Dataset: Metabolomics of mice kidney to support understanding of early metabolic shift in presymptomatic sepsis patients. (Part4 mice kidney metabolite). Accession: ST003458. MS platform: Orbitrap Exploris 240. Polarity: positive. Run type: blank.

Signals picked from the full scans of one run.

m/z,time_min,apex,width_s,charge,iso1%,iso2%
137.096,11.63,8.9e4,22,-,-,-
258.215,11.63,8.1e4,18,-,-,-
521.773,11.63,7.9e4,7,-,-,-
481.817,11.63,7.4e4,3,-,-,-
243.195,11.63,7.1e4,15,-,-,-
595.372,11.63,7.0e4,18,-,-,-
103.075,11.63,6.6e4,6,-,-,-
556.442,11.63,6.5e4,32,-,-,-
661.312,11.64,3.0e5,100,-,-,-
507.794,11.64,8.1e4,10,-,-,-
365.303,11.64,7.3e4,5,-,-,-
144.983,11.64,7.2e4,13,-,-,-
207.159,11.64,7.2e4,9,-,-,-
792.592,11.64,6.0e4,3,-,-,-
255.232,11.65,4.5e5,6,1,20,-
371.363,11.65,2.6e5,5,1,31,-
272.258,11.65,2.0e5,7,-,-,-
377.326,11.65,1.4e5,11,-,-,-
277.214,11.65,1.3e5,7,-,-,-
395.356,11.65,9.1e4,7,-,-,-
269.211,11.65,7.6e4,72,-,-,-
103.050,11.65,6.8e4,8,-,-,-
136.990,11.65,6.6e4,7,-,-,-
237.221,11.66,1.4e5,6,-,-,-
89.964,11.66,8.2e4,12,-,-,-
139.075,11.66,7.6e4,22,-,-,-
472.781,11.66,6.8e4,5,-,-,-
691.351,11.67,1.5e5,76,-,-,-
267.268,11.67,8.8e4,19,-,-,-
428.382,11.67,6.6e4,8,-,-,-
196.126,11.67,5.7e4,4,-,-,-
315.253,11.68,4.8e5,6,1,23,-
131.070,11.68,7.1e4,5,-,-,-
154.123,11.68,6.6e4,4,-,-,-
135.117,11.68,5.8e4,5,-,-,-
394.301,11.69,8.9e4,7,-,-,-
388.342,11.69,8.2e4,11,-,-,-
75.811,11.69,7.7e4,81,-,-,-
246.863,11.69,7.6e4,24,-,-,-
129.091,11.69,7.1e4,10,-,-,-
703.575,11.70,2.2e5,58,-,-,-
291.195,11.70,6.7e4,16,-,-,-
99.044,11.72,9.5e4,44,-,-,-
747.567,11.72,7.4e4,6,-,-,-
199.133,11.72,6.3e4,4,-,-,-
402.358,11.73,1.1e5,16,-,-,-
98.079,11.73,8.2e4,72,-,-,-
190.988,11.73,6.0e4,7,-,-,-
678.338,11.74,4.7e5,110,-,-,-
393.298,11.74,2.7e5,13,-,-,-
197.154,11.74,7.3e4,15,-,-,-
127.075,11.74,7.2e4,12,-,-,-
241.180,11.75,8.3e4,15,-,-,-
296.899,11.75,8.1e4,28,-,-,-
113.096,11.75,6.9e4,17,-,-,-
350.947,11.75,6.3e4,6,-,-,-
554.176,11.76,4.7e5,5,1,53,32
270.316,11.76,1.3e5,6,-,-,-
537.150,11.76,1.1e5,3,-,-,-
297.242,11.76,9.0e4,24,-,-,-
185.154,11.76,8.3e4,7,-,-,-
225.185,11.76,7.8e4,5,-,-,-
529.332,11.76,7.6e4,7,-,-,-
521.829,11.76,7.4e4,33,-,-,-
336.326,11.76,7.1e4,10,-,-,-
415.211,11.76,6.9e4,16,-,-,-
143.107,11.76,6.3e4,7,-,-,-
371.101,11.77,2.4e5,5,-,-,-
703.540,11.77,1.3e5,7,-,-,-
444.405,11.77,9.3e4,26,-,-,-
193.122,11.77,6.6e4,9,-,-,-
491.309,11.78,7.8e4,18,-,-,-
207.159,11.78,5.9e4,6,-,-,-
699.268,11.79,3.3e5,102,-,-,-
340.358,11.79,1.9e5,25,-,-,-
129.055,11.79,9.3e4,78,-,-,-
469.296,11.79,9.2e4,22,-,-,-
579.362,11.79,8.0e4,9,-,-,-
288.290,11.79,5.9e4,7,-,-,-
129.048,11.79,5.6e4,6,-,-,-
103.075,11.79,5.2e4,6,-,-,-
469.329,11.80,8.7e4,53,-,-,-
244.191,11.80,8.2e4,34,-,-,-
528.768,11.80,7.0e4,17,-,-,-
225.111,11.80,6.0e4,5,-,-,-
615.487,11.81,2.4e5,7,-,-,-
449.360,11.81,1.2e5,41,-,-,-
535.335,11.81,1.1e5,41,-,-,-
573.359,11.81,8.2e4,28,-,-,-
540.535,11.81,8.1e4,4,-,-,-
309.240,11.81,6.4e4,11,-,-,-
369.384,11.82,2.2e5,7,-,-,-
193.143,11.82,9.2e4,186,-,-,-
109.065,11.82,8.4e4,11,-,-,-
88.022,11.82,6.7e4,7,-,-,-
730.532,11.84,9.6e4,7,-,-,-
477.302,11.84,7.3e4,6,-,-,-
271.206,11.85,1.1e5,4,-,-,-
624.237,11.85,8.1e4,37,-,-,-
281.912,11.85,7.8e4,13,-,-,-
187.096,11.85,6.1e4,5,-,-,-
267.231,11.85,6.0e4,5,-,-,-
632.278,11.85,5.3e4,5,-,-,-
150.112,11.87,6.5e4,7,-,-,-
326.147,11.87,6.0e4,10,-,-,-
427.378,11.89,2.4e5,32,-,-,-
279.232,11.89,7.5e4,22,-,-,-
143.070,11.89,7.0e4,24,-,-,-
287.269,11.89,6.6e4,16,-,-,-
215.126,11.89,6.0e4,10,-,-,-
686.505,11.90,1.7e5,7,-,-,-
679.341,11.90,1.0e5,85,-,-,-
495.224,11.90,7.7e4,14,-,-,-
184.144,11.90,5.1e4,6,-,-,-
348.275,11.91,9.8e4,5,-,-,-
551.345,11.91,7.6e4,8,-,-,-
246.862,11.91,7.2e4,9,-,-,-
377.229,11.92,2.3e5,5,-,-,-
131.070,11.92,6.6e4,10,-,-,-
67.054,11.92,5.8e4,9,-,-,-
270.279,11.93,1.5e5,7,-,-,-
125.032,11.93,8.0e4,37,-,-,-
127.112,11.94,9.6e4,32,-,-,-
189.112,11.94,8.8e4,37,-,-,-
70.073,11.94,7.0e4,43,-,-,-
207.159,11.94,6.5e4,4,-,-,-
642.479,11.96,2.4e5,9,1,37,-
735.574,11.96,9.9e4,62,-,-,-
440.870,11.96,8.9e4,90,-,-,-
137.096,11.96,8.8e4,75,-,-,-
271.206,11.96,8.0e4,5,-,-,-
477.301,11.96,7.7e4,6,-,-,-
303.253,11.96,7.5e4,3,-,-,-
470.812,11.96,7.0e4,16,-,-,-
183.174,11.96,6.7e4,8,-,-,-
157.084,11.96,5.5e4,7,-,-,-
181.987,11.96,5.4e4,7,-,-,-
213.160,11.96,5.3e4,4,-,-,-
285.298,11.97,8.0e4,99,-,-,-
313.178,11.97,7.7e4,36,-,-,-
200.165,11.97,7.2e4,8,-,-,-
537.463,11.97,7.1e4,9,-,-,-
97.101,11.97,6.5e4,3,-,-,-
702.413,11.98,7.8e4,10,-,-,-
446.801,11.98,6.3e4,11,-,-,-
113.096,11.98,6.3e4,18,-,-,-
308.280,11.98,6.2e4,11,-,-,-
300.290,11.99,3.7e5,6,-,-,-
394.353,11.99,2.6e5,9,-,-,-
804.489,11.99,8.3e4,4,-,-,-
282.204,11.99,8.0e4,58,-,-,-
397.272,11.99,7.2e4,34,-,-,-
184.133,11.99,5.9e4,6,-,-,-
361.222,11.99,5.8e4,5,-,-,-
135.969,11.99,5.3e4,10,-,-,-
388.394,12.00,2.3e5,7,1,37,-
533.280,12.00,1.6e5,7,-,-,-
322.272,12.00,9.3e4,5,-,-,-
481.817,12.00,6.5e4,9,-,-,-
502.840,12.00,6.4e4,9,-,-,-
244.227,12.00,6.3e4,9,-,-,-
760.464,12.00,5.9e4,9,-,-,-
598.453,12.01,3.2e5,9,1,38,-
350.947,12.01,7.9e4,22,-,-,-
272.259,12.01,6.3e4,9,-,-,-
481.891,12.01,5.8e4,11,-,-,-
511.327,12.02,7.2e4,4,-,-,-
380.337,12.02,6.5e4,7,-,-,-
359.243,12.02,6.0e4,4,-,-,-
551.346,12.03,8.2e4,15,-,-,-
472.781,12.03,5.7e4,5,-,-,-
513.322,12.05,9.7e4,20,-,-,-
89.964,12.05,5.9e4,16,-,-,-
197.117,12.07,7.0e4,15,-,-,-
97.101,12.07,6.5e4,4,-,-,-
554.429,12.08,3.0e5,9,-,-,-
158.118,12.08,6.8e4,9,-,-,-
246.178,12.08,6.6e4,9,-,-,-
114.055,12.08,6.2e4,7,-,-,-
528.768,12.08,6.2e4,18,-,-,-
701.408,12.09,1.3e5,190,-,-,-
109.065,12.10,6.9e4,10,-,-,-
230.183,12.10,6.7e4,6,-,-,-
93.070,12.10,6.0e4,9,-,-,-
199.133,12.10,5.4e4,5,-,-,-
555.431,12.11,1.0e5,9,-,-,-
507.793,12.11,9.1e4,36,-,-,-
818.605,12.11,8.5e4,8,-,-,-
746.563,12.11,8.2e4,7,-,-,-
207.159,12.11,7.9e4,6,-,-,-
127.075,12.11,6.5e4,17,-,-,-
73.969,12.11,6.3e4,7,-,-,-
230.890,12.11,6.0e4,11,-,-,-
415.211,12.12,8.1e4,14,-,-,-
469.329,12.12,7.4e4,7,-,-,-
119.085,12.12,6.3e4,9,-,-,-
672.411,12.12,4.7e4,5,-,-,-
365.303,12.13,6.4e4,11,-,-,-
257.248,12.13,6.3e4,5,-,-,-
716.437,12.13,5.9e4,8,-,-,-
702.536,12.14,1.4e5,7,-,-,-
388.342,12.14,1.2e5,6,-,-,-
193.122,12.14,7.4e4,45,-,-,-
653.407,12.14,6.9e4,19,-,-,-
510.400,12.15,3.1e5,9,1,27,-
135.102,12.15,7.0e4,11,-,-,-
624.237,12.16,7.0e4,67,-,-,-
326.147,12.16,6.8e4,18,-,-,-
249.206,12.17,6.8e4,18,-,-,-
103.050,12.17,6.2e4,14,-,-,-
142.086,12.17,5.5e4,10,-,-,-
730.532,12.19,1.0e5,6,-,-,-
564.359,12.19,8.5e4,50,-,-,-
481.817,12.19,7.4e4,9,-,-,-
565.855,12.19,6.9e4,25,-,-,-
287.149,12.19,6.8e4,21,-,-,-
658.510,12.20,1.6e5,7,1,47,-
144.066,12.20,9.4e4,138,-,-,-
495.224,12.20,9.2e4,26,-,-,-
518.813,12.20,8.8e4,144,-,-,-
258.215,12.20,7.5e4,22,-,-,-
470.812,12.20,7.3e4,10,-,-,-
213.185,12.20,7.1e4,28,-,-,-
150.112,12.20,7.1e4,9,-,-,-
532.710,12.20,6.8e4,14,-,-,-
136.990,12.20,6.2e4,26,-,-,-
267.230,12.21,9.2e4,16,-,-,-
513.417,12.22,7.0e4,26,-,-,-
267.268,12.22,6.5e4,15,-,-,-
393.297,12.22,6.2e4,9,-,-,-
402.358,12.22,6.1e4,9,-,-,-
614.484,12.23,2.2e5,7,-,-,-
466.374,12.23,2.0e5,9,1,38,-
344.316,12.23,1.6e5,5,-,-,-
209.190,12.23,9.3e4,66,-,-,-
295.225,12.23,6.6e4,5,-,-,-
684.203,12.23,6.3e4,5,-,-,-
279.232,12.23,6.0e4,6,-,-,-
239.127,12.23,4.9e4,6,-,-,-
220.935,12.24,8.7e4,57,-,-,-
168.102,12.24,7.0e4,4,-,-,-
131.070,12.24,6.9e4,14,-,-,-
608.386,12.24,6.7e4,5,-,-,-
196.126,12.24,6.5e4,9,-,-,-
157.083,12.24,6.5e4,7,-,-,-
158.118,12.24,6.0e4,15,-,-,-
297.279,12.25,1.6e5,10,-,-,-
446.802,12.25,7.5e4,15,-,-,-
152.969,12.25,7.0e4,11,-,-,-
230.890,12.25,6.6e4,6,-,-,-
207.174,12.25,6.6e4,10,-,-,-
503.887,12.26,1.7e5,19,2,55,-
337.272,12.26,1.1e5,61,-,-,-
127.112,12.26,7.9e4,17,-,-,-
225.185,12.26,6.8e4,11,-,-,-
245.051,12.26,6.1e4,10,-,-,-
570.458,12.27,2.5e5,7,1,43,-
735.574,12.27,6.6e4,7,-,-,-
369.384,12.27,6.0e4,16,-,-,-
187.133,12.29,5.6e4,11,-,-,-
244.191,12.30,8.5e4,39,-,-,-
272.258,12.30,8.1e4,15,-,-,-
149.961,12.30,7.4e4,22,-,-,-
70.073,12.30,6.9e4,3,-,-,-
642.479,12.31,2.1e5,7,-,-,-
195.101,12.31,7.3e4,5,-,-,-
237.185,12.31,7.2e4,12,-,-,-
472.781,12.31,6.9e4,7,-,-,-
631.392,12.31,6.8e4,17,-,-,-
183.174,12.31,6.7e4,16,-,-,-
702.414,12.31,5.3e4,11,-,-,-
526.432,12.32,2.9e5,7,1,32,-
297.242,12.32,7.6e4,27,-,-,-
253.142,12.32,7.6e4,72,-,-,-
246.178,12.32,6.8e4,9,-,-,-
158.963,12.32,5.5e4,5,-,-,-
480.374,12.33,1.1e5,33,-,-,-
422.348,12.33,8.8e4,8,-,-,-
287.258,12.33,8.4e4,5,-,-,-
197.154,12.33,7.1e4,38,-,-,-
564.359,12.33,6.6e4,7,-,-,-
804.488,12.33,5.7e4,5,-,-,-
300.290,12.34,8.1e4,24,-,-,-
143.107,12.34,6.8e4,4,-,-,-
73.969,12.34,5.8e4,9,-,-,-
469.329,12.35,8.4e4,34,-,-,-
135.117,12.35,7.0e4,30,-,-,-
113.096,12.35,7.0e4,27,-,-,-
528.768,12.35,6.2e4,5,-,-,-
482.405,12.36,2.9e5,8,1,31,-
598.453,12.36,2.2e5,7,-,-,-
474.416,12.36,9.4e4,31,-,-,-
123.055,12.36,8.2e4,113,-,-,-
420.319,12.37,1.0e5,220,-,-,-
513.322,12.37,8.9e4,39,-,-,-
111.080,12.37,8.5e4,57,-,-,-
85.101,12.37,7.5e4,19,-,-,-
197.117,12.37,6.9e4,22,-,-,-
557.349,12.37,6.6e4,6,-,-,-
88.022,12.37,5.5e4,3,-,-,-
533.341,12.38,7.1e4,8,-,-,-
199.133,12.38,6.8e4,17,-,-,-
760.465,12.38,6.6e4,9,-,-,-
287.269,12.38,6.6e4,7,-,-,-
315.253,12.38,5.9e4,9,-,-,-
599.456,12.39,8.3e4,5,-,-,-
215.126,12.39,6.6e4,17,-,-,-
149.961,12.39,6.4e4,4,-,-,-
241.143,12.39,5.6e4,9,-,-,-
439.379,12.41,2.3e5,26,-,-,-
385.379,12.41,2.0e5,7,-,-,-
495.345,12.41,7.5e4,16,-,-,-
315.134,12.41,7.5e4,91,-,-,-
587.869,12.41,7.0e4,7,-,-,-
471.796,12.41,6.8e4,7,-,-,-
289.274,12.42,3.2e5,11,-,-,-
438.379,12.42,2.5e5,8,-,-,-
309.240,12.42,1.1e5,22,-,-,-
579.362,12.42,9.5e4,13,-,-,-
157.083,12.42,7.8e4,3,-,-,-
103.050,12.42,7.2e4,17,-,-,-
431.778,12.42,6.6e4,5,-,-,-
818.606,12.43,1.3e5,17,-,-,-
306.300,12.43,6.8e4,10,-,-,-
245.051,12.43,5.7e4,5,-,-,-
716.437,12.43,5.4e4,6,-,-,-
479.371,12.44,3.4e5,34,-,-,-
394.353,12.44,2.0e5,8,-,-,-
377.326,12.44,1.2e5,6,-,-,-
440.382,12.44,7.7e4,17,-,-,-
532.710,12.44,7.7e4,13,-,-,-
313.178,12.44,7.5e4,36,-,-,-
88.039,12.44,7.2e4,5,-,-,-
144.102,12.44,6.7e4,11,-,-,-
369.240,12.44,6.6e4,7,-,-,-
144.983,12.44,6.4e4,11,-,-,-
564.359,12.44,6.4e4,13,-,-,-
397.272,12.44,6.4e4,9,-,-,-
402.358,12.44,5.3e4,5,-,-,-
554.429,12.45,2.5e5,7,1,31,-
427.303,12.45,2.0e5,7,-,-,-
350.327,12.46,1.8e5,8,-,-,-
305.247,12.46,8.2e4,6,-,-,-
304.905,12.46,6.0e4,7,-,-,-
218.211,12.46,5.5e4,12,-,-,-
670.234,12.47,7.2e4,11,-,-,-
279.232,12.47,7.1e4,20,-,-,-
131.070,12.47,6.7e4,30,-,-,-
88.022,12.47,6.2e4,15,-,-,-
207.159,12.47,5.6e4,9,-,-,-
632.277,12.47,5.2e4,7,-,-,-
380.337,12.47,5.1e4,5,-,-,-
333.300,12.48,2.5e5,13,-,-,-
609.381,12.48,1.1e5,56,-,-,-
163.075,12.48,7.5e4,49,-,-,-
348.275,12.49,2.3e5,6,-,-,-
540.536,12.50,6.3e4,18,-,-,-
73.969,12.52,5.2e4,7,-,-,-
87.085,12.53,8.0e4,10,-,-,-
415.211,12.53,7.2e4,30,-,-,-
538.539,12.53,7.1e4,25,-,-,-
272.258,12.53,6.9e4,14,-,-,-
521.773,12.53,6.2e4,6,-,-,-
735.575,12.53,5.6e4,8,-,-,-
422.311,12.53,5.3e4,7,-,-,-
315.253,12.53,5.1e4,5,-,-,-
129.055,12.54,7.9e4,11,-,-,-
143.107,12.54,6.9e4,5,-,-,-
144.983,12.54,4.9e4,8,-,-,-
608.385,12.54,4.9e4,9,-,-,-
510.400,12.55,2.0e5,7,1,29,-
491.309,12.55,1.0e5,33,-,-,-
70.073,12.55,6.7e4,16,-,-,-
245.051,12.55,5.8e4,5,-,-,-
343.296,12.55,5.3e4,6,-,-,-
495.345,12.56,7.4e4,7,-,-,-
760.580,12.56,7.2e4,11,-,-,-
281.912,12.56,7.2e4,34,-,-,-
127.075,12.56,6.6e4,24,-,-,-
89.964,12.56,6.1e4,22,-,-,-
103.075,12.56,5.8e4,3,-,-,-
85.101,12.56,5.5e4,7,-,-,-
203.053,12.56,5.1e4,13,-,-,-
481.891,12.56,5.0e4,5,-,-,-
609.380,12.57,8.0e4,20,2,106,-
268.227,12.57,6.0e4,9,-,-,-
133.959,12.57,5.4e4,11,-,-,-
139.075,12.57,5.3e4,5,-,-,-
565.856,12.58,7.5e4,10,-,-,-
213.160,12.58,7.1e4,30,-,-,-
337.932,12.58,4.7e4,5,-,-,-
230.183,12.59,8.4e4,21,-,-,-
200.165,12.59,8.4e4,14,-,-,-
119.086,12.59,6.8e4,10,-,-,-
88.039,12.59,6.5e4,5,-,-,-
472.781,12.59,6.2e4,7,-,-,-
127.112,12.59,6.0e4,15,-,-,-
211.094,12.60,5.9e4,4,-,-,-
177.112,12.60,5.2e4,3,-,-,-
806.568,12.62,8.8e4,4,-,-,-
